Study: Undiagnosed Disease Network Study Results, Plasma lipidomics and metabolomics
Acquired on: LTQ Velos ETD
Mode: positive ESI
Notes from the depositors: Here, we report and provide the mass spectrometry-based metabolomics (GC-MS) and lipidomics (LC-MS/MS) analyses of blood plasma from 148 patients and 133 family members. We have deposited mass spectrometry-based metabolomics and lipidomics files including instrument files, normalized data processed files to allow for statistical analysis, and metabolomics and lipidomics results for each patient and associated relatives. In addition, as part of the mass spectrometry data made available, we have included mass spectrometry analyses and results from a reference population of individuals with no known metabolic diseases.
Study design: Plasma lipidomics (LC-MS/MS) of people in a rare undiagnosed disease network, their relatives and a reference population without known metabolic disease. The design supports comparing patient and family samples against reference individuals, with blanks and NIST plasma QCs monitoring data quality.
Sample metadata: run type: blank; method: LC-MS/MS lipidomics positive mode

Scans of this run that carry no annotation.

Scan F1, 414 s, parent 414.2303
285.048|65.8
301.116|26.6
302.231|7.1
322.154|5.4
327.028|10.8
329.008|13.7
341.871|7.4
343.909|6.4
350.900|11.5
354.204|13.9
356.178|12.1
357.010|60.9
359.920|18.2
368.230|5.4
379.101|13.1
395.242|43.6
396.251|31.2
397.181|100.0

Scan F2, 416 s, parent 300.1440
101.004|14.4
129.015|13.6
137.000|10.6
164.982|28.9
176.038|21.3
177.091|22.0
212.078|10.1
214.010|10.0
214.861|13.2
240.206|19.4
254.280|8.7
255.953|12.1
258.117|43.8
258.990|13.6
270.275|8.8
271.043|10.3
282.217|77.1
283.090|100.0

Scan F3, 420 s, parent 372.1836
186.061|9.0
207.134|7.1
248.158|6.1
260.252|8.8
268.328|7.8
283.344|6.0
285.209|7.5
287.947|9.5
295.319|5.7
304.120|11.2
308.953|5.9
312.280|11.6
314.185|11.4
330.218|6.0
337.325|10.7
354.095|57.4
355.162|48.4
356.123|100.0

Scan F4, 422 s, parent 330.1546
144.968|11.2
165.893|3.6
186.015|24.8
207.016|76.4
217.079|3.1
254.239|7.3
255.138|3.0
258.189|4.3
268.211|100.0
269.329|42.3
270.188|8.4
271.000|4.3
272.275|20.7
286.708|4.0
288.278|4.3
295.237|6.8
312.072|27.2
313.079|21.5

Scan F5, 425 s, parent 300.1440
106.036|3.0
112.028|4.2
137.149|4.8
153.049|4.5
202.194|5.1
212.188|15.6
215.243|3.4
219.092|15.4
224.151|4.2
225.854|4.1
236.197|4.1
239.198|9.4
240.258|20.5
254.296|3.7
256.030|4.6
282.206|50.9
283.292|100.0
284.694|8.8

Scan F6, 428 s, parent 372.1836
175.211|2.0
186.132|2.9
260.263|3.7
269.296|2.6
287.142|1.7
295.323|1.9
309.012|1.7
312.222|2.1
314.130|2.8
319.245|2.2
326.241|1.7
330.290|2.0
331.118|3.3
337.106|2.5
353.682|4.0
354.324|8.4
355.228|21.5
356.079|100.0

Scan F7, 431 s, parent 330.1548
145.177|12.0
169.222|5.8
186.045|26.9
187.050|9.6
207.079|100.0
252.973|7.1
254.278|5.9
258.107|5.6
268.266|91.0
269.300|41.9
270.247|9.4
272.134|13.2
284.284|6.1
288.042|11.0
295.216|7.1
311.326|9.7
312.162|30.0
313.189|22.0

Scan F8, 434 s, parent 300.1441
114.077|12.4
156.016|9.7
168.014|25.8
196.078|11.5
203.148|10.1
209.118|10.0
210.268|13.4
240.110|37.5
245.079|30.4
258.210|37.5
258.958|9.0
264.262|11.7
266.245|12.9
272.127|26.8
272.877|11.1
282.108|100.0
283.087|97.9
283.940|24.2

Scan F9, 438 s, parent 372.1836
149.045|1.0
186.058|1.0
266.999|4.4
267.999|9.4
269.978|0.5
281.050|0.7
282.052|1.6
285.010|8.6
286.010|18.4
300.062|1.1
340.039|0.9
355.070|0.7
356.070|22.3
372.184|100.0

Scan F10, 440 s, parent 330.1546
126.922|4.8
145.027|11.2
186.009|27.3
188.098|3.9
206.031|6.1
207.181|100.0
253.146|3.6
254.121|8.5
255.266|4.1
258.203|6.4
270.163|8.3
271.173|5.0
272.170|9.5
272.775|3.2
295.316|5.2
302.837|3.6
312.337|14.0
313.240|38.1

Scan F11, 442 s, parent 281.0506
123.095|21.5
124.161|38.1
147.017|25.7
150.022|26.9
151.119|22.0
155.108|20.2
170.060|12.1
175.194|29.6
179.223|18.5
195.900|24.1
205.123|14.3
206.096|18.6
207.008|77.0
223.140|27.3
239.252|39.8
246.306|18.8
263.282|100.0
267.008|26.4

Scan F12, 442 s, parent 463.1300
122.965|15.3
164.854|7.6
188.035|12.0
297.166|8.2
303.364|26.4
315.208|10.1
344.272|7.3
371.043|11.8
375.278|12.9
376.109|13.5
403.185|14.1
405.318|26.1
409.110|13.3
418.220|11.9
443.032|11.1
444.739|100.0
445.365|58.8
446.161|51.4

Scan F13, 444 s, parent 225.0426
100.863|1.8
125.070|2.3
186.780|1.8
207.032|4.0
209.029|100.0
211.009|20.0

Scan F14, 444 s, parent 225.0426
196.004|1.0
207.092|9.6
208.959|100.0
211.018|18.0
212.802|1.5

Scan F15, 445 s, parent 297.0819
205.006|1.5
265.018|1.4
281.051|100.0

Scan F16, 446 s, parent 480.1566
167.986|20.9
169.999|36.0
232.011|25.3
238.157|39.6
251.067|22.4
281.288|18.0
351.339|33.1
391.286|51.4
395.015|51.6
420.233|96.6
435.334|22.0
437.309|45.8
438.280|31.6
449.706|24.9
461.338|41.7
462.305|100.0
463.230|91.0
464.412|18.1

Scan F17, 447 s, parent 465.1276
122.008|8.5
137.000|6.0
143.161|4.5
169.036|6.3
175.890|9.5
225.269|8.0
295.178|4.8
297.079|4.7
299.182|10.4
335.067|11.9
373.086|10.9
405.202|20.3
406.001|14.5
423.270|15.7
429.307|19.8
432.396|4.6
447.208|100.0
456.428|8.5

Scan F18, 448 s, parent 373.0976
145.928|1.9
149.045|2.8
232.814|1.9
250.962|2.2
265.011|1.8
267.000|9.8
267.999|6.5
268.996|41.3
281.056|1.7
282.052|1.7
283.048|6.6
285.010|22.4
286.009|12.5
287.007|84.2
299.061|2.2
301.059|6.5
341.033|3.4
357.068|100.0

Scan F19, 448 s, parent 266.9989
129.073|0.8
145.105|1.0
183.092|1.2
227.926|1.4
250.968|2.7
251.978|0.7
267.000|100.0

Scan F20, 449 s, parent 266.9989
123.059|37.8
129.028|21.7
144.948|31.0
151.068|27.8
165.140|14.6
169.026|60.4
175.827|36.6
177.069|17.0
179.057|39.5
182.045|16.8
203.177|20.2
207.215|30.6
211.118|33.8
217.142|20.3
231.258|48.7
231.942|15.3
249.192|100.0
251.020|32.3

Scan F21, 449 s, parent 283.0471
88.896|11.5
95.091|7.4
111.056|20.0
133.032|40.4
136.997|11.4
145.015|10.0
149.103|5.8
159.141|10.2
165.113|8.6
177.158|9.7
178.943|14.4
191.169|14.0
237.182|38.2
247.245|2.7
264.992|14.3
265.969|28.3
267.035|100.0

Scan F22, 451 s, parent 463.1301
120.108|6.0
149.069|10.1
159.826|8.1
223.276|41.1
297.188|40.4
342.952|13.8
361.218|6.1
370.933|18.2
384.196|10.4
395.172|20.6
400.107|3.7
403.314|7.0
405.218|19.0
414.208|8.4
427.817|9.5
436.932|19.9
444.953|100.0
446.037|42.7

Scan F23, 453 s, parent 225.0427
90.877|5.1
207.152|4.6
209.029|100.0
211.009|21.3

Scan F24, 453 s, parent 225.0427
123.165|1.2
146.913|1.8
149.187|2.1
165.155|21.2
166.952|3.6
179.030|4.8
189.014|1.5
195.037|2.5
207.185|5.8
209.039|100.0
211.064|19.8
213.178|3.5

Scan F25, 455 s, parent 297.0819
93.099|3.0
94.000|3.4
111.922|5.0
116.926|3.1
163.932|2.9
165.000|3.6
172.204|3.0
248.983|6.4
274.256|3.5
279.233|5.2
281.051|100.0
283.714|3.3

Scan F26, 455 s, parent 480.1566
113.078|9.6
157.108|9.3
343.971|9.9
358.974|13.8
394.780|10.5
411.958|16.2
419.271|17.3
420.236|41.1
421.241|12.7
422.272|13.8
437.503|9.4
439.091|10.4
444.265|13.9
445.236|11.9
461.330|93.2
462.266|100.0
463.294|47.9
472.413|9.9

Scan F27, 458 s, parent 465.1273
125.140|7.7
193.077|6.7
279.142|9.0
301.141|6.6
307.216|7.3
337.237|6.6
351.107|11.5
377.264|9.3
405.240|24.7
406.245|11.4
421.220|8.1
424.123|23.0
428.424|7.0
429.435|24.5
446.274|35.9
447.331|100.0
448.324|23.0
456.560|21.3

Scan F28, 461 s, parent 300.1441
96.947|10.9
168.106|17.3
181.020|11.9
183.059|8.7
184.029|22.7
198.926|10.3
222.140|10.1
226.003|26.8
227.114|11.2
239.096|14.0
240.107|48.2
241.207|8.9
250.996|16.7
254.082|21.2
257.720|27.5
282.170|50.4
283.239|100.0
284.142|32.0

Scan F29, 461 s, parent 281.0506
104.972|6.9
108.996|6.4
111.084|6.2
149.955|6.4
151.041|6.9
189.136|6.8
204.888|17.2
205.975|25.8
207.023|47.8
221.253|13.4
222.199|4.0
223.153|7.0
235.166|15.9
239.163|6.5
245.151|19.0
253.310|4.8
263.120|100.0
264.155|17.2

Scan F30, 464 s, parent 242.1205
95.974|7.8
114.005|13.1
123.131|11.2
124.051|8.4
152.945|7.4
155.172|6.6
156.975|7.0
169.076|10.3
171.183|11.1
179.079|10.5
180.908|12.8
182.105|34.6
183.042|14.1
185.083|8.8
200.151|46.7
206.176|16.7
224.105|100.0
225.029|22.2

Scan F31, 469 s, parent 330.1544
145.120|6.6
185.902|25.8
186.952|6.1
207.053|100.0
244.935|6.8
254.196|5.4
256.156|4.2
258.022|6.4
267.313|5.9
268.292|56.5
269.270|16.3
270.283|9.4
271.250|4.4
272.076|9.0
272.981|5.0
294.931|5.8
312.375|22.7
313.211|19.5

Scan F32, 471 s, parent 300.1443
111.069|13.8
115.045|16.1
140.100|13.5
168.030|38.8
170.954|13.8
200.039|14.5
233.095|31.7
237.064|27.1
240.039|26.8
240.841|18.1
254.119|24.7
264.929|41.9
265.819|19.6
268.768|17.5
272.235|18.8
282.071|52.4
283.166|100.0
283.966|29.3

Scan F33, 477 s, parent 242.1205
80.918|6.8
109.088|4.3
115.108|4.6
116.110|6.8
142.145|6.0
169.059|4.7
172.087|4.8
182.016|27.0
183.125|12.2
196.204|17.8
197.177|5.0
197.934|4.4
199.046|4.6
200.118|28.4
205.163|6.9
209.142|5.2
224.180|100.0
225.175|28.4

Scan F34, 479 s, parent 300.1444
124.046|7.1
182.010|6.6
206.884|9.0
211.199|8.3
212.243|7.4
222.983|10.4
226.101|11.4
239.958|26.4
241.001|15.3
242.021|8.5
258.713|21.5
264.274|7.2
265.259|4.9
272.228|5.8
282.263|89.6
283.208|100.0
284.311|12.3
284.935|5.1

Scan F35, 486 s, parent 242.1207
94.999|5.0
99.114|3.6
125.088|8.9
139.006|3.9
141.921|3.2
153.170|3.5
156.825|3.9
159.173|3.8
165.923|5.0
169.108|7.5
182.172|46.0
186.216|12.1
200.089|8.7
206.011|10.0
210.213|3.3
224.002|100.0
225.016|61.4
233.218|3.3

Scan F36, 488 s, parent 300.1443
95.008|15.2
138.028|4.5
167.930|4.6
175.099|4.8
179.176|14.7
186.034|4.5
192.105|7.2
215.897|7.4
223.203|4.8
225.086|5.8
226.258|5.3
245.284|9.2
246.211|11.2
254.266|16.1
264.264|7.2
272.134|7.0
283.154|100.0
284.033|11.9

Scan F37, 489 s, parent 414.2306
97.085|16.0
223.016|12.9
241.227|13.5
255.151|13.0
266.210|14.5
283.347|19.4
301.096|82.6
313.219|12.3
326.936|57.3
329.062|20.9
336.208|13.1
345.005|13.4
350.832|17.1
357.117|100.0
379.126|14.5
395.329|47.6
396.247|52.8
397.211|91.6

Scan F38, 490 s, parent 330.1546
165.034|4.6
186.066|38.9
187.023|6.4
207.014|100.0
207.973|6.8
245.002|6.3
256.183|6.1
259.074|4.6
268.190|36.3
269.272|22.9
270.279|20.4
271.084|8.1
272.091|23.8
273.139|6.3
295.085|13.2
302.211|4.7
312.121|25.3
313.186|32.6

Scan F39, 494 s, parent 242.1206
81.003|3.4
168.151|9.5
170.081|5.9
173.182|3.6
182.057|57.7
194.008|2.8
195.200|14.7
196.120|6.4
198.127|7.8
199.107|10.0
200.023|20.1
200.918|5.4
206.871|11.2
214.226|3.7
218.896|7.9
224.157|100.0
225.080|55.5
233.084|3.8

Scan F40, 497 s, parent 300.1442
101.020|5.8
107.134|2.8
117.105|4.8
127.998|2.9
140.096|3.7
168.112|5.7
178.031|3.0
196.252|5.1
214.181|3.2
226.037|21.9
227.261|5.5
240.156|16.4
241.115|5.1
247.260|2.7
258.158|7.2
264.099|4.7
282.336|52.3
283.130|100.0

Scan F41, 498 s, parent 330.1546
106.019|4.0
145.043|12.1
156.975|3.3
175.185|5.5
186.135|18.4
187.024|4.6
207.058|100.0
245.010|4.6
253.316|3.3
254.146|3.8
258.077|7.6
268.287|23.4
270.177|3.6
271.084|5.6
272.015|9.8
295.189|7.6
312.149|19.5
313.065|13.0

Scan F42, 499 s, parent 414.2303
178.168|8.0
273.192|8.5
282.105|10.1
291.091|8.2
301.055|49.0
302.270|26.8
326.929|100.0
328.878|17.7
344.991|34.4
351.005|9.5
356.205|9.9
357.244|38.2
395.364|37.0
396.209|48.4
397.206|78.4
399.057|8.9
404.870|10.0
405.900|14.1

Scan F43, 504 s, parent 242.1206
81.021|12.7
82.086|9.3
120.943|14.1
124.039|10.5
125.149|9.4
136.095|6.6
142.070|6.5
152.998|7.5
156.189|19.7
167.103|7.0
181.967|65.4
183.116|13.9
185.131|10.5
196.209|6.5
199.129|11.4
200.210|15.5
224.133|100.0
225.174|60.9

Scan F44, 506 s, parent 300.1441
122.982|29.2
133.105|8.9
142.093|7.2
152.035|6.6
168.061|37.6
174.919|8.4
179.109|7.9
191.210|10.9
198.253|8.0
198.931|7.2
212.100|23.0
226.238|12.3
240.050|47.5
254.172|21.2
265.014|30.3
277.132|9.1
282.306|45.4
283.211|100.0

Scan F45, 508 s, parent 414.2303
188.921|5.1
227.085|6.9
255.211|12.3
256.078|5.6
301.120|34.6
302.164|9.2
326.907|100.0
328.974|13.8
344.909|31.1
350.792|6.8
354.222|9.1
355.412|7.8
357.143|41.6
395.176|24.9
396.167|40.5
397.239|43.0
399.001|8.7
405.689|5.8

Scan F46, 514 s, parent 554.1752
223.023|2.4
237.074|1.3
313.212|1.7
315.020|1.8
354.952|5.7
370.998|100.0
372.324|2.7
405.134|1.2
492.471|1.3
494.340|2.1
503.187|1.5
518.177|3.8
519.110|13.1
534.434|2.4
535.581|2.6
536.545|9.4
537.287|13.0

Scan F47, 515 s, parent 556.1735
91.106|94.7
102.004|78.5
222.234|90.5
251.758|80.7
363.215|88.3
483.247|100.0

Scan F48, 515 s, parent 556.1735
335.316|3.8
344.192|2.8
357.090|3.8
371.197|38.3
372.192|27.9
373.096|100.0
407.341|2.7
461.250|3.6
473.865|2.9
493.004|7.0
503.241|2.8
520.355|4.2
521.163|21.5
535.955|5.4
537.364|7.6
538.495|21.9
539.319|23.3
547.340|3.1

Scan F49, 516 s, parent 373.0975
91.056|1.8
149.044|3.9
188.084|1.8
232.008|1.7
266.999|10.2
268.000|6.4
268.996|46.3
270.808|1.9
270.976|2.8
283.048|6.2
285.009|18.3
286.010|9.6
287.007|86.9
301.059|4.7
321.674|1.7
340.673|1.8
341.035|5.3
357.067|100.0

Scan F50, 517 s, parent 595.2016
139.926|32.1
203.061|50.3
340.825|36.1
367.329|31.7
425.292|29.0
477.248|24.5
482.777|32.9
488.002|33.0
502.782|26.0
510.420|39.2
515.426|24.9
534.805|57.0
536.910|32.3
554.700|23.9
559.191|24.5
576.492|32.7
577.463|65.0
578.862|100.0

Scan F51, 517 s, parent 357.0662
266.922|34.5
267.975|22.9
268.925|100.0
270.017|6.3
270.865|9.6
271.914|2.2
284.974|8.5
286.033|12.6
286.994|40.7
288.168|1.0
295.922|2.0
300.239|1.6
339.078|1.8
339.967|1.7
341.001|13.7

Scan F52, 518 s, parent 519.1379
108.073|3.7
147.066|16.9
149.045|67.7
167.056|6.1
183.001|3.6
185.069|3.3
194.023|3.3
221.085|12.9
223.064|5.5
281.051|100.0
299.062|70.1
326.966|19.4
334.056|4.6
341.018|15.1
344.976|28.3
359.029|7.7
415.037|25.0

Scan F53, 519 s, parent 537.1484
282.283|22.3
293.297|10.0
300.141|10.9
363.314|13.9
423.325|14.2
443.147|16.9
449.399|16.4
451.934|23.1
477.235|13.3
478.448|25.8
501.014|26.5
504.057|56.0
505.279|11.5
518.126|10.6
519.428|49.0
520.218|100.0
528.363|55.8
529.238|20.3

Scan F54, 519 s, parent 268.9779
130.906|24.6
216.274|24.2
229.923|100.0
231.104|23.9
239.920|54.8
240.928|24.4
246.150|29.2
251.129|24.7
252.942|23.4
252.966|72.8
254.955|42.3
263.904|26.8

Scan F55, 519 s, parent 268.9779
99.029|10.3
105.097|11.1
108.985|12.4
123.066|17.9
131.064|11.8
163.185|6.1
181.119|7.7
187.034|21.8
191.190|14.0
194.191|5.9
208.198|8.5
223.136|16.8
232.272|15.0
233.220|7.0
239.280|9.1
241.285|19.1
250.110|21.8
251.263|100.0

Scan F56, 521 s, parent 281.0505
105.031|3.9
121.140|4.9
128.890|3.7
137.067|3.0
150.967|5.9
199.090|3.4
205.088|4.6
206.045|15.3
207.112|21.2
208.971|3.6
217.169|4.5
223.108|13.2
227.095|3.3
245.019|8.3
249.245|7.2
263.049|100.0
267.171|5.7
281.048|38.8

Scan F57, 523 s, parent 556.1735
255.105|8.4
258.117|4.4
357.195|5.0
371.218|59.3
372.172|16.3
373.158|100.0
390.865|3.0
417.089|2.4
441.073|1.4
472.070|2.1
480.150|2.6
511.106|3.2
520.276|13.0
521.115|20.7
535.238|4.3
538.358|19.9
539.125|19.0

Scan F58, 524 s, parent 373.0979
136.123|2.6
144.850|2.7
149.045|5.2
200.827|2.7
267.001|11.6
267.999|8.2
268.995|47.5
283.048|8.4
285.010|24.3
286.010|16.9
287.007|89.4
301.061|4.0
324.971|2.7
325.009|3.0
341.036|4.0
355.057|2.9
357.068|100.0
371.068|5.5

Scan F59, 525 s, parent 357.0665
91.057|0.9
108.004|0.7
201.817|0.8
231.027|0.9
247.835|0.8
266.999|6.6
267.998|5.9
268.996|25.8
270.972|1.7
285.010|12.9
286.010|10.2
287.007|50.3
291.840|0.7
339.917|0.7
341.037|2.4
357.068|100.0

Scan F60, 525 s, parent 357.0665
75.005|1.1
266.990|34.0
268.044|28.9
268.962|100.0
270.035|5.6
270.986|15.4
284.958|10.2
286.010|7.3
286.975|68.8
288.057|5.2
288.944|1.0
289.910|4.8
299.199|2.9
311.693|2.1
339.392|2.0
340.018|5.2
341.012|18.9
341.654|2.0

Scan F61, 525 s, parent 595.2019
261.286|61.3
303.241|46.5
326.196|56.2
372.936|34.5
401.016|51.8
439.274|34.7
459.201|100.0
465.233|33.1
515.275|39.7
531.219|36.6
535.427|75.5
537.373|67.4
549.339|29.2
565.112|35.7
568.262|51.5
576.465|42.4
577.515|67.9
579.064|89.0

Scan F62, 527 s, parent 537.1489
221.122|45.9
282.071|61.1
293.075|16.7
295.346|17.8
321.246|15.1
371.176|22.3
391.012|17.1
401.152|19.8
439.258|14.1
449.493|14.9
465.344|18.1
477.503|15.8
499.209|16.3
504.159|100.0
518.385|37.6
519.394|66.5
520.270|84.0
528.472|68.0

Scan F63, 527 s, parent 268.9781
174.031|14.5
174.962|12.2
229.924|100.0
239.919|34.3

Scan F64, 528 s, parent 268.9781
109.109|16.6
111.103|12.0
113.038|17.8
121.015|21.1
123.047|13.3
125.083|17.4
127.134|26.7
136.965|20.7
151.138|27.8
157.075|7.1
164.912|9.4
187.124|43.4
205.018|15.3
210.184|35.0
211.073|16.6
223.273|7.4
233.149|39.8
251.191|100.0

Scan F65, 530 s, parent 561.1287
205.001|0.5
307.176|0.5
420.198|0.5
561.130|100.0

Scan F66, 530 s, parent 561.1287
215.150|13.6
287.117|12.3
343.062|20.7
385.221|12.3
403.149|27.3
413.334|11.8
461.314|11.3
476.123|15.4
477.044|13.6
503.220|66.3
510.362|12.9
517.108|16.0
525.406|20.2
539.367|16.8
542.271|50.3
543.412|100.0
544.287|17.0
551.747|27.0

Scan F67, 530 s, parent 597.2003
191.915|26.8
253.101|30.9
284.174|31.2
333.188|27.6
409.211|23.7
461.185|28.3
467.095|24.6
498.948|51.1
508.511|30.4
512.073|26.2
513.070|36.7
537.120|51.6
539.218|38.9
561.065|45.9
570.385|28.0
579.264|100.0
580.555|53.5
588.872|24.3

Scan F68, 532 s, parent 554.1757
123.085|6.3
313.162|12.7
314.170|9.8
326.129|5.6
338.312|11.4
343.108|7.3
371.065|100.0
417.949|6.8
443.436|5.2
465.880|8.4
467.404|7.8
469.119|7.9
491.354|7.6
501.527|10.5
519.213|20.7
535.696|22.1
536.530|16.3
537.399|40.7

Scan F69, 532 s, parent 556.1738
184.185|8.3
295.877|7.8
371.261|43.5
372.084|11.4
373.120|19.3
419.950|9.6
462.311|9.1
466.331|10.6
493.109|9.1
496.200|24.4
498.366|8.9
507.387|12.5
511.311|17.8
512.160|8.7
521.083|9.7
537.585|12.8
538.484|49.4
539.348|100.0

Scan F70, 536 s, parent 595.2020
194.975|16.3
349.172|18.2
407.239|30.6
417.185|16.1
458.822|23.1
510.086|35.1
521.323|22.0
535.126|65.3
536.040|27.1
537.097|53.7
539.060|36.9
549.283|24.3
550.775|19.9
558.352|24.3
576.749|72.9
577.506|100.0
578.310|38.7
586.602|60.0

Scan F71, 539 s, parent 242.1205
89.094|3.9
107.873|6.5
119.027|4.2
123.091|5.3
143.125|7.2
160.104|6.3
164.170|8.8
169.146|13.0
170.089|4.0
174.005|6.6
180.841|4.1
182.002|100.0
188.186|11.6
207.098|12.2
215.109|3.6
223.257|19.0
224.172|82.7
225.158|55.9

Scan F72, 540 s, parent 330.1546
144.974|5.0
151.186|4.1
186.050|26.0
186.975|4.4
207.035|100.0
245.063|4.2
254.056|4.3
256.184|6.7
258.210|5.3
268.312|27.4
270.148|5.9
270.868|4.6
272.125|10.1
284.201|3.9
288.056|6.8
295.083|7.3
312.269|13.8
313.034|16.1

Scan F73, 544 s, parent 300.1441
114.083|13.5
137.083|16.2
138.996|10.7
154.092|8.5
166.096|6.2
167.992|46.2
188.112|15.4
215.924|11.0
227.936|2.3
238.094|3.8
244.057|29.6
264.282|7.6
272.273|7.6
280.193|19.1
281.286|19.0
282.331|100.0
283.243|79.3

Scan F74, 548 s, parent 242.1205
112.026|3.2
124.167|4.0
140.155|4.0
142.163|6.3
165.030|6.1
169.174|8.3
179.141|4.4
182.047|47.3
183.034|4.2
199.119|6.1
199.974|7.4
200.974|4.5
206.193|4.3
207.261|3.9
214.169|3.9
223.260|3.5
224.202|100.0
225.255|46.5
